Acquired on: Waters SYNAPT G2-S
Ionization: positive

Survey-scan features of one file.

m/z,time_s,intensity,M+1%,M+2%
117.836,734,4.5e2,-,-
185.532,734,4.3e2,-,-
283.827,734,4.1e2,-,-
118.374,734,4.0e2,-,-
284.005,734,3.8e2,-,-
182.553,736,4.7e2,-,-
116.834,736,4.6e2,-,-
116.291,736,4.3e2,-,-
118.439,737,3.8e2,-,-
180.575,738,4.4e2,-,-
118.515,738,4.3e2,-,-
182.443,738,4.0e2,-,-
183.567,739,3.8e2,-,-
182.431,739,3.6e2,-,-
115.527,739,3.5e2,-,-
116.367,740,4.5e2,-,-
116.777,740,4.3e2,-,-
180.486,740,3.9e2,-,-
182.062,742,4.9e2,-,-
180.407,742,4.0e2,-,-
116.600,744,4.8e2,-,-
115.391,744,4.3e2,-,-
116.323,745,4.2e2,-,-
116.615,745,4.2e2,-,-
114.184,745,3.4e2,-,-
116.390,746,4.4e2,-,-
182.220,746,4.4e2,-,-
116.261,746,3.8e2,-,-
180.620,746,3.4e2,-,-
182.340,747,3.8e2,-,-
116.751,747,3.8e2,-,-
115.543,748,4.7e2,-,-
182.368,748,4.4e2,-,-
115.244,748,3.6e2,-,-
724.336,748,3.5e2,-,-
181.983,749,4.5e2,-,-
116.037,749,4.4e2,-,-
180.510,749,4.1e2,-,-
118.131,749,3.1e2,-,-
115.430,750,4.7e2,-,-
116.336,750,4.5e2,-,-
115.049,750,3.7e2,-,-
114.086,751,4.8e2,-,-
115.250,751,3.6e2,-,-
116.697,751,3.3e2,-,-
118.391,751,3.1e2,-,-
182.729,752,4.8e2,-,-
114.230,752,4.2e2,-,-
182.268,752,4.0e2,-,-
116.363,752,3.7e2,-,-
182.079,753,3.5e2,-,-
116.452,754,3.4e2,-,-
126.054,754,3.2e2,-,-
114.180,754,3.0e2,-,-
182.273,755,4.8e2,-,-
115.379,755,4.4e2,-,-
162.982,756,4.3e2,-,-
259.116,756,3.1e2,-,-
115.220,757,4.5e2,-,-
116.315,757,3.9e2,-,-
118.275,757,3.5e2,-,-
182.098,758,4.4e2,-,-
182.887,758,4.1e2,-,-
116.372,758,4.0e2,-,-
182.252,758,4.0e2,-,-
759.219,760,3.6e2,-,-
180.516,761,4.5e2,-,-
182.233,761,4.1e2,-,-
115.913,763,4.4e2,-,-
115.643,763,4.1e2,-,-
182.595,764,4.6e2,-,-
115.317,764,3.8e2,-,-
119.971,764,2.3e2,-,-
182.902,765,4.5e2,-,-
182.634,765,4.3e2,-,-
810.372,765,2.3e2,-,-
114.089,766,4.9e2,-,-
115.371,766,4.7e2,-,-
114.121,766,3.5e2,-,-
182.662,769,4.9e2,-,-
212.237,769,3.6e2,-,-
182.310,769,2.9e2,-,-
182.871,770,4.5e2,-,-
306.306,770,3.8e2,-,-
116.335,770,3.3e2,-,-
759.220,770,2.7e2,-,-
115.401,771,4.0e2,-,-
116.474,771,3.0e2,-,-
118.429,772,4.5e2,-,-
182.822,772,4.3e2,-,-
182.713,772,3.9e2,-,-
213.072,772,3.1e2,-,-
114.101,773,4.8e2,-,-
182.844,773,4.3e2,-,-
115.285,773,3.7e2,-,-
115.375,773,3.4e2,-,-
115.967,774,4.4e2,-,-
115.364,774,4.2e2,-,-
115.879,774,3.6e2,-,-
114.149,776,3.0e2,-,-
182.155,776,2.9e2,-,-
182.789,777,4.0e2,-,-
182.683,777,3.8e2,-,-
114.025,777,3.2e2,-,-
182.539,777,2.7e2,-,-
182.802,778,3.3e2,-,-
115.558,778,3.2e2,-,-
115.293,778,2.1e2,-,-
182.586,779,4.5e2,-,-
115.945,779,4.3e2,-,-
115.346,779,3.7e2,-,-
115.639,779,2.9e2,-,-
182.716,780,4.2e2,-,-
115.599,780,4.1e2,-,-
182.025,780,2.9e2,-,-
115.484,780,2.8e2,-,-
182.650,781,4.4e2,-,-
114.084,781,3.5e2,-,-
115.298,782,4.7e2,-,-
114.043,782,3.9e2,-,-
182.895,782,3.6e2,-,-
115.311,782,3.4e2,-,-
114.172,782,3.3e2,-,-
120.664,782,3.0e2,-,-
115.475,783,4.7e2,-,-
182.668,783,3.5e2,-,-
182.934,783,3.4e2,-,-
115.237,783,3.3e2,-,-
115.391,783,2.7e2,-,-
285.334,783,2.6e2,-,-
115.708,784,4.6e2,-,-
182.265,784,3.5e2,-,-
182.208,784,3.3e2,-,-
182.984,785,3.2e2,-,-
182.644,786,4.7e2,-,-
115.256,787,3.2e2,-,-
182.592,788,4.1e2,-,-
126.055,788,3.6e2,-,-
115.278,788,2.7e2,-,-
212.236,789,4.2e2,-,-
124.087,789,3.8e2,-,-
299.148,789,3.0e2,-,-
115.574,790,4.6e2,-,-
179.990,790,4.5e2,-,-
115.745,790,4.0e2,-,-
182.604,790,3.9e2,-,-
115.318,790,3.9e2,-,-
182.763,792,4.8e2,-,-
115.935,792,4.4e2,-,-
115.939,792,4.0e2,-,-
182.568,792,3.3e2,-,-
115.972,792,3.3e2,-,-
145.027,792,2.8e2,-,-
363.162,792,2.7e2,-,-
182.631,793,4.9e2,-,-
115.284,793,4.7e2,-,-
163.977,793,4.0e2,-,-
182.753,793,3.3e2,-,-
182.176,794,4.6e2,-,-
115.349,795,3.6e2,-,-
144.031,796,4.7e2,-,-
115.904,796,2.9e2,-,-
143.969,797,4.5e2,-,-
758.218,797,3.8e2,-,-
182.193,797,2.8e2,-,-
115.250,798,3.8e2,-,-
114.143,798,3.0e2,-,-
115.917,799,4.8e2,-,-
114.061,799,4.5e2,-,-
143.019,799,3.9e2,-,-
638.299,799,3.6e2,-,-
115.503,800,4.8e2,-,-
182.693,800,4.7e2,-,-
162.981,800,4.4e2,-,-
156.962,800,3.4e2,-,-
115.622,801,3.9e2,-,-
115.677,801,3.1e2,-,-
234.907,802,4.7e2,-,-
182.815,804,4.7e2,-,-
115.323,804,4.1e2,-,-
182.601,804,3.1e2,-,-
115.454,806,4.6e2,-,-
115.933,806,4.1e2,-,-
115.337,806,3.9e2,-,-
114.197,806,3.8e2,-,-
126.055,806,3.6e2,-,-
283.128,806,2.7e2,-,-
114.017,806,2.7e2,-,-
182.572,808,3.9e2,-,-
115.673,809,3.5e2,-,-
177.957,809,3.4e2,-,-
115.373,810,3.9e2,-,-
285.334,810,3.3e2,-,-
182.783,811,4.7e2,-,-
120.648,811,3.8e2,-,-
182.979,812,4.6e2,-,-
115.952,812,3.7e2,-,-
115.478,812,3.4e2,-,-
182.699,814,4.7e2,-,-
299.149,814,4.5e2,-,-
